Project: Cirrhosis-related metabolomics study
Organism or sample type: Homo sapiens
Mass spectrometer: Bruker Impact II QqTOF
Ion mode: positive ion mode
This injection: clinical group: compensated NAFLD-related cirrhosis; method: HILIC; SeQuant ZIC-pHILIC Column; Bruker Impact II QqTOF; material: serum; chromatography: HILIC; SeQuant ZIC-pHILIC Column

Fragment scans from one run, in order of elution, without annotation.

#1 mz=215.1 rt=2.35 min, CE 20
69.1 40
81.1 42
95.1 100
109.1 46
133.1 40

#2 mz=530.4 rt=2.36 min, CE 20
87.0 14
89.1 100
101.1 16
103.0 25
103.1 44
117.1 40
133.1 64
147.1 33
177.1 18
191.1 12
493.4 10
513.3 16
515.4 31
530.4 56

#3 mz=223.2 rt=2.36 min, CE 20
87.0 40
89.1 100
91.1 35
93.1 31
101.1 59
103.1 26
105.1 38

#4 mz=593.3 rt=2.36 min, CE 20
89.1 38
103.1 14
133.1 27
147.1 10
177.1 9
180.1 19
303.2 100
304.2 15
468.3 17
575.5 8
577.5 8
591.4 10
593.3 51
593.4 8

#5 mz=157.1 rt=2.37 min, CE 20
83.1 100

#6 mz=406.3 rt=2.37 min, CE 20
69.1 14
115.0 15
125.1 12
132.1 17
171.1 16
189.1 11
201.1 25
229.1 26
243.2 11
257.2 100
258.2 18
275.2 10
371.2 19
373.2 9

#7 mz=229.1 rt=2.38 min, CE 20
67.1 17
69.1 17
79.1 9
81.1 14
83.1 50
95.1 12
97.1 65
107.1 16
109.1 13
125.1 100
143.1 9
171.1 19
189.1 17
229.2 72

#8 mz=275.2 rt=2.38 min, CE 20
69.1 58
83.1 60
97.1 95
107.1 19
111.1 14
125.1 100
157.1 23
171.1 91
172.1 9
175.1 10
189.1 56
243.2 17
257.2 73
258.2 10

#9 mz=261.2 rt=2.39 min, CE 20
67.1 7
69.1 22
81.1 7
83.1 39
97.1 9
97.1 69
107.1 16
125.1 12
125.1 67
143.1 17
157.1 6
171.1 37
189.1 23
229.2 100

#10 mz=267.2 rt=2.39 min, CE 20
83.1 15
84.1 11
89.1 18
97.1 35
98.1 31
125.1 28
126.1 31
143.1 11
144.1 11
171.1 14
172.1 21
190.1 15
230.2 100
231.2 12

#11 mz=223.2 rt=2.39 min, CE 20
87.0 20
89.1 100
91.1 18
101.1 28
103.1 37
105.1 23

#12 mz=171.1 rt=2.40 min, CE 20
67.1 26
69.1 22
79.1 18
81.1 36
83.1 79
95.1 18
97.1 100
107.1 18
109.1 20
125.1 21

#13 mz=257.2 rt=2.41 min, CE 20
67.1 11
69.1 100
79.1 9
81.1 13
83.1 41
93.1 6
97.1 66
98.1 6
107.1 24
125.1 63
126.1 8
171.1 35
189.1 25
257.2 63

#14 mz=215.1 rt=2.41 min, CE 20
67.1 52
69.1 60
81.1 46
83.1 46
91.1 61
93.1 45
95.1 99
109.1 100
111.1 41
119.1 54
133.1 94
137.1 46
151.1 75
179.1 44

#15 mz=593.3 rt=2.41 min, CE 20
89.1 23
103.1 7
133.1 19
147.1 8
177.1 6
180.1 27
301.2 6
303.2 100
304.2 20
468.3 22
469.3 5
590.4 4
591.3 8
593.3 61

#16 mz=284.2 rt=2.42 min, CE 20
87.0 7
89.1 100
90.1 5
101.1 4
103.1 31
133.1 52
134.1 4
147.1 23
165.1 4
191.1 11
201.1 4
209.1 5
267.2 33
268.2 4

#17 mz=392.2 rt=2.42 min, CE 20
69.1 6
118.1 9
125.1 5
171.1 7
187.1 12
189.1 4
229.1 23
230.2 4
243.2 5
257.2 36
258.2 8
357.2 5
376.3 100
377.3 25

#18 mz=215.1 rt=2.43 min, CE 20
67.1 54
69.1 46
81.1 40
83.1 73
91.1 50
95.1 69
109.1 50
111.1 48
119.1 51
133.1 100
151.1 60
179.1 39
183.1 37
215.1 40

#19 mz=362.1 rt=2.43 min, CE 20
73.0 8
90.1 8
114.1 14
118.1 12
120.1 11
149.1 23
150.1 33
151.1 13
168.1 17
171.1 8
195.0 10
257.2 10
298.2 16
362.1 100

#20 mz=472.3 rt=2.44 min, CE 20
87.0 17
89.1 100
101.1 13
103.0 75
103.1 50
117.1 72
133.1 54
147.1 32
257.2 16
439.3 15
455.3 41
456.3 13
457.3 53
472.3 52

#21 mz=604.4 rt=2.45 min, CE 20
87.0 14
89.1 88
101.1 13
103.0 53
103.1 39
117.1 35
133.1 54
147.1 31
161.1 12
177.1 24
191.1 14
587.4 11
602.4 19
604.4 100

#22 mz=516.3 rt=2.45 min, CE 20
87.0 18
89.1 83
103.0 80
103.1 37
117.1 64
133.1 68
147.1 28
177.1 20
315.2 17
485.3 49
499.3 33
501.3 20
503.3 16
516.3 100

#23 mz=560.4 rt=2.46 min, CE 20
87.0 10
89.1 76
103.0 58
103.1 41
117.1 49
133.1 56
147.1 31
161.1 9
177.1 12
343.3 10
529.3 14
543.3 18
545.4 11
560.4 100

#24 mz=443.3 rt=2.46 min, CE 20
87.0 15
89.1 100
103.0 20
103.1 32
117.1 29
133.1 47
147.1 19
177.1 12
257.2 27
425.3 18
427.3 30
429.3 25
443.2 16
443.3 15

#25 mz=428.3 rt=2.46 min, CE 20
89.1 100
103.0 37
103.1 39
117.1 74
131.1 17
133.1 45
147.1 24
161.1 12
191.1 13
411.3 42
412.3 11
413.3 66
414.3 12
428.3 25

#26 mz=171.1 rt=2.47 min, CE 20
67.1 43
69.1 25
79.1 27
81.1 43
83.1 100
95.1 31
97.1 83
107.1 36
109.1 58
125.1 29

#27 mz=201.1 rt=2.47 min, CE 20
95.1 100
123.1 67

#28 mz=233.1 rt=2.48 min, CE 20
69.1 39
83.1 27
83.1 48
101.1 100
106.1 24
111.0 56
111.1 20
129.1 85
133.1 29
151.1 25
157.1 22
179.1 26
197.1 26
215.1 42

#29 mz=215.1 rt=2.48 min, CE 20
67.1 33
69.1 76
83.1 100
91.1 40
95.1 57
101.1 43
109.1 38
111.0 31
111.1 41
133.1 50
137.1 46
151.1 63
183.1 32
215.1 51

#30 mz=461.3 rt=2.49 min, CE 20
89.1 30
123.1 27
169.1 25
171.1 20
187.1 23
239.2 16
255.2 37
257.2 100
258.2 18
425.3 56
426.3 16
427.3 33
443.3 70
444.3 19

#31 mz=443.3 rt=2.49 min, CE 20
89.1 100
103.0 47
103.1 27
117.1 40
133.1 65
147.1 21
255.2 19
257.2 39
411.2 21
424.2 20
425.3 31
427.3 32
429.3 36
443.3 20

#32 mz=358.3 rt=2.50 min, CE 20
87.0 9
89.1 100
103.1 15
114.1 10
120.1 11
133.1 53
147.1 12
149.1 22
150.1 19
168.1 17
177.1 13
298.2 11
341.2 62
342.2 13

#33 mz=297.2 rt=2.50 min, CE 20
87.0 27
89.1 100
101.1 35
101.1 20
103.1 71
133.1 28
147.1 36
161.1 21
281.2 43

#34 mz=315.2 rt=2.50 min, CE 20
81.1 6
87.0 6
89.1 100
133.1 55
147.1 8
147.1 7
177.1 9
195.1 7
211.1 7
229.1 9
269.1 14
297.2 42
298.2 8
315.1 14

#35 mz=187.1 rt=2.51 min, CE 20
67.1 71
81.1 84
95.1 100
109.1 70
123.1 100

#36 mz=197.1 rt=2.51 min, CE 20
67.1 49
103.1 55
138.1 100
195.1 83

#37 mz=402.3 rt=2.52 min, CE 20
87.0 11
89.1 100
103.1 12
117.1 8
133.1 44
147.1 11
177.1 17
229.1 8
257.2 17
383.3 10
384.2 8
385.3 60
386.3 12
402.3 27

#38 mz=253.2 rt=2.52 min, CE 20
69.1 21
83.1 16
83.1 18
84.1 19
89.1 35
101.1 100
102.1 57
103.1 25
111.0 45
112.1 39
117.1 18
129.1 78
130.1 65
216.1 77

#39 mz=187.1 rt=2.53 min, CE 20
81.1 50
95.1 100
123.1 88

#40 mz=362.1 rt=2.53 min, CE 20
120.1 12
136.1 6
149.1 27
150.1 43
151.1 15
166.1 8
168.1 31
169.1 3
195.0 12
214.1 6
229.2 4
283.1 3
298.2 21
362.1 100

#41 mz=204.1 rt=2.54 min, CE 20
67.1 7
79.1 19
81.1 30
82.1 3
95.1 72
96.1 4
105.1 14
110.1 3
123.1 100
124.1 7
141.1 21
151.1 17
169.1 24
187.1 21

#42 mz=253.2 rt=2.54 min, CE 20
69.1 24
83.1 23
84.1 24
89.1 57
101.1 100
102.1 51
103.1 24
111.0 66
112.1 52
129.1 81
130.1 84
147.1 28
148.1 23
216.1 95

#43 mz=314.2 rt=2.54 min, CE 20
87.0 7
89.1 100
103.1 12
133.1 64
147.1 8
147.1 6
177.1 9
191.1 5
195.1 7
229.2 6
239.2 6
269.1 18
297.2 54
298.2 7

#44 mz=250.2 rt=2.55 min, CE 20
69.1 19
83.1 19
83.1 22
87.1 8
101.1 92
105.1 7
111.0 59
111.1 10
129.1 100
147.1 22
157.1 12
215.1 53
216.1 8
233.1 7

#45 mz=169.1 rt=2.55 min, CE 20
67.1 79
79.1 60
81.1 73
83.1 25
93.1 23
95.1 100
97.1 35
123.1 38

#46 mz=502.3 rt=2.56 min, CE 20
89.1 66
103.0 100
103.1 31
117.1 51
133.1 35
147.1 16
161.1 14
191.1 11
443.2 41
465.4 13
471.3 13
485.3 35
487.3 14
502.3 98

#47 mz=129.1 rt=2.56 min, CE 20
86.1 100

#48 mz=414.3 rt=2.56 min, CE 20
87.0 13
89.1 63
103.0 100
103.1 37
117.1 90
133.1 31
147.1 19
161.1 11
257.2 9
397.3 82
398.3 14
399.3 37
400.3 10
414.3 20

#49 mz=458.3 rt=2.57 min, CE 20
89.1 32
103.0 54
117.1 39
123.1 35
151.1 17
169.1 25
171.1 22
187.1 29
255.2 49
257.2 100
425.3 79
441.3 34
443.3 85
458.3 27

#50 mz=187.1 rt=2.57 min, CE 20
67.1 16
79.1 26
81.1 52
93.1 11
95.1 80
105.1 20
123.1 100
141.1 11
151.1 14

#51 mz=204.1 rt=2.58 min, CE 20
67.1 6
79.1 17
81.1 30
95.1 58
96.1 5
105.1 12
123.1 100
124.1 9
141.1 23
151.1 18
169.1 24
170.1 3
187.1 19
188.1 3

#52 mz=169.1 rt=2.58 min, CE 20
67.1 30
79.1 40
81.1 71
83.1 13
95.1 100
97.1 14
105.1 18
109.1 10
123.1 35

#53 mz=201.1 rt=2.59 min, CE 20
67.1 6
69.1 5
79.1 18
81.1 30
93.1 3
95.1 71
105.1 13
119.1 5
123.1 100
137.1 6
141.1 22
151.1 17
169.1 28
187.1 23

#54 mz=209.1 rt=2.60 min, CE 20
89.1 100
110.1 24
133.1 27

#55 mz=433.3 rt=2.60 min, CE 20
89.1 100
125.1 14
133.1 70
171.1 31
189.1 16
227.1 32
229.1 98
230.2 17
257.2 77
397.2 48
399.2 18
401.2 27
415.3 72
416.3 18

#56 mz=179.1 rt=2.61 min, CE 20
177.1 100

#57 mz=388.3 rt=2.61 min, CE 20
87.0 6
89.1 100
90.1 5
103.1 5
133.1 54
177.1 11
187.1 5
229.1 5
257.2 7
327.2 5
369.3 11
371.2 87
372.2 14
388.3 22

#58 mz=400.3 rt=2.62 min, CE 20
87.0 14
89.1 56
103.0 100
103.1 23
117.1 38
133.1 34
147.1 8
147.1 24
161.1 10
177.1 8
383.2 55
384.2 11
385.3 34
400.3 15

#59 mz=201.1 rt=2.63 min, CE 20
69.1 9
79.1 11
81.1 23
95.1 43
97.1 4
105.1 9
119.1 5
123.1 100
125.1 6
137.1 7
141.1 25
151.1 21
169.1 25
187.1 26

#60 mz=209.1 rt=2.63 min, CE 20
89.1 100
133.1 31

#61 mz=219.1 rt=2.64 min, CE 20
69.1 100
87.0 24
91.1 25
95.1 38
97.1 28
109.1 27
119.1 79
125.1 41
137.1 95
143.1 42
155.1 26
165.1 23
183.1 37
201.1 60

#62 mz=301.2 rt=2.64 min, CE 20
89.1 100
109.1 9
113.1 8
114.1 9
133.1 34
133.1 19
151.1 25
161.1 14
177.1 15
179.1 9
197.1 22
215.1 19
283.2 64
284.2 9

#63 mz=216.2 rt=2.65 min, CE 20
69.1 100
72.0 77
83.1 34
91.1 38
95.1 56
101.1 38
109.1 33
119.1 69
125.1 41
137.1 87
143.1 39
165.1 37
198.2 81
201.1 55

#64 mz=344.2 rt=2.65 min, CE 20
89.1 100
103.0 5
103.1 5
109.1 4
133.1 48
134.1 5
177.1 10
221.1 4
325.2 4
325.2 5
327.2 83
328.2 16
344.2 6

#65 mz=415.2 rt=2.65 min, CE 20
89.1 78
103.0 99
103.1 48
117.1 100
133.1 24
229.2 33
257.2 30
383.2 22
397.3 67
398.3 23
399.3 43

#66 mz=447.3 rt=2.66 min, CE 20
89.1 21
137.1 17
155.1 20
169.1 16
171.1 29
189.1 15
227.1 33
229.1 100
257.2 76
397.2 29
411.2 75
412.2 24
415.2 38
429.3 31

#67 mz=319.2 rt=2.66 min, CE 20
69.1 19
91.1 18
107.1 26
109.1 29
133.1 86
137.1 16
151.1 70
161.1 39
179.1 45
197.1 61
215.1 71
283.2 100
284.2 18
301.2 29

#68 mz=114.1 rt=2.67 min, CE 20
70.1 34
114.1 100

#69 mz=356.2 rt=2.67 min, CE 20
87.0 13
89.1 57
101.1 8
103.0 100
103.1 23
117.1 61
133.1 23
147.1 8
147.1 10
161.1 11
339.2 41
340.2 8
341.2 33

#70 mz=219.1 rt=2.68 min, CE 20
69.1 92
87.0 68
87.1 26
95.1 25
97.1 51
115.0 100
119.1 30
125.1 54
137.1 75
143.1 56
155.1 29
165.1 23
183.1 27
201.1 64

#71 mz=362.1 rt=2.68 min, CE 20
120.1 13
136.1 5
149.1 27
150.1 46
151.1 16
166.1 7
168.1 27
169.1 2
195.0 11
214.1 7
283.1 3
298.2 18
299.2 3
362.1 100

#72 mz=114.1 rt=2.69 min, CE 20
70.1 28
114.1 6
114.1 100

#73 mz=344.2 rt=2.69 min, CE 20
87.0 5
89.1 100
90.1 5
103.0 20
103.1 6
117.1 4
133.1 55
177.1 13
221.1 3
325.2 6
327.2 84
328.2 12
329.2 3
344.2 6

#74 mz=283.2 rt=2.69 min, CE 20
89.1 100
103.1 32
133.1 62
267.2 26
283.2 32

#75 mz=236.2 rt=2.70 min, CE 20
69.1 100
73.1 14
87.0 58
87.1 28
97.1 39
105.1 37
115.0 79
115.1 11
125.1 48
133.1 8
143.1 58
161.1 10
201.1 74
202.1 10

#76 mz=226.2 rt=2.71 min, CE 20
67.1 13
69.1 11
79.1 8
81.1 11
83.1 26
89.1 100
95.1 18
97.1 20
103.1 26
107.1 8
125.1 15
133.1 67
151.1 19
209.1 19

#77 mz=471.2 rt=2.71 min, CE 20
89.1 34
103.0 42
117.1 21
133.1 19
147.1 11
299.1 29
325.1 54
326.1 23
371.2 30
411.2 21
429.2 31
433.4 13
457.3 13
471.2 100

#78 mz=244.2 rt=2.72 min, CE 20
69.1 59
72.1 25
79.1 37
81.1 38
83.1 62
97.1 34
97.1 66
107.1 31
125.1 30
125.1 49
143.1 41
208.2 25
226.2 100
229.2 34

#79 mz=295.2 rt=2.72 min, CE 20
89.1 32
103.0 100
117.1 40
126.1 46
258.2 74

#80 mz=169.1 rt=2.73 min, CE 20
67.1 33
79.1 55
81.1 54
93.1 10
95.1 100
96.1 10
97.1 44
105.1 20
109.1 8
113.1 12
123.1 89
124.1 13
125.1 37
169.1 20

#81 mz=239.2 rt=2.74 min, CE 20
72.1 27
87.0 24
89.1 100
98.1 24
116.0 23
133.1 28
202.1 32
224.2 23

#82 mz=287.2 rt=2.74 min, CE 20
69.1 22
91.1 27
93.1 31
95.1 40
109.1 40
119.1 94
121.1 19
137.1 100
165.1 34
183.1 55
201.1 55
251.1 16
269.2 71
287.2 33

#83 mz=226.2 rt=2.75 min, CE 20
67.1 15
69.1 17
81.1 17
83.1 17
89.1 100
95.1 21
97.1 19
103.1 23
107.1 11
125.1 20
133.1 61
147.1 10
151.1 17
209.1 33

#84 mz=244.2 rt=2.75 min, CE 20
69.1 47
79.1 25
81.1 31
83.1 47
93.1 23
95.1 34
97.1 28
97.1 46
107.1 23
125.1 26
125.1 27
143.1 27
208.2 22
226.2 100

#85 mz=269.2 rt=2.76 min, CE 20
89.1 100
99.0 18
103.1 20
117.1 22
119.1 15
133.1 48
147.1 15
235.1 15
253.2 27

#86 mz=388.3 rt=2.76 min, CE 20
89.1 78
103.0 27
123.1 9
133.1 44
151.1 13
169.1 43
177.1 13
187.1 100
188.1 8
204.1 44
369.2 13
371.2 65
372.2 13
388.3 15

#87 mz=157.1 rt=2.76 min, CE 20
95.1 100

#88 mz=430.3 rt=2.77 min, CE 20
89.1 100
103.0 65
103.1 18
119.1 21
133.1 61
226.2 50
229.2 45
244.2 47
257.2 42
397.2 34
413.2 31
414.3 20
415.3 56
430.3 27

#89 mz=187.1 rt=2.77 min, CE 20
67.1 4
79.1 11
81.1 16
95.1 36
97.1 4
105.1 9
123.1 100
124.1 8
125.1 2
141.1 7
151.1 25
152.1 2
169.1 9
187.1 3

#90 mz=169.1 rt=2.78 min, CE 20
67.1 34
69.1 7
79.1 43
81.1 39
93.1 8
95.1 96
97.1 33
105.1 18
113.1 9
123.1 100
124.1 7
125.1 42
151.1 9
169.1 16

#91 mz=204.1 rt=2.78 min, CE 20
67.1 4
79.1 13
81.1 18
95.1 52
96.1 4
97.1 5
105.1 12
123.1 100
124.1 9
125.1 4
141.1 10
151.1 40
169.1 38
187.1 20
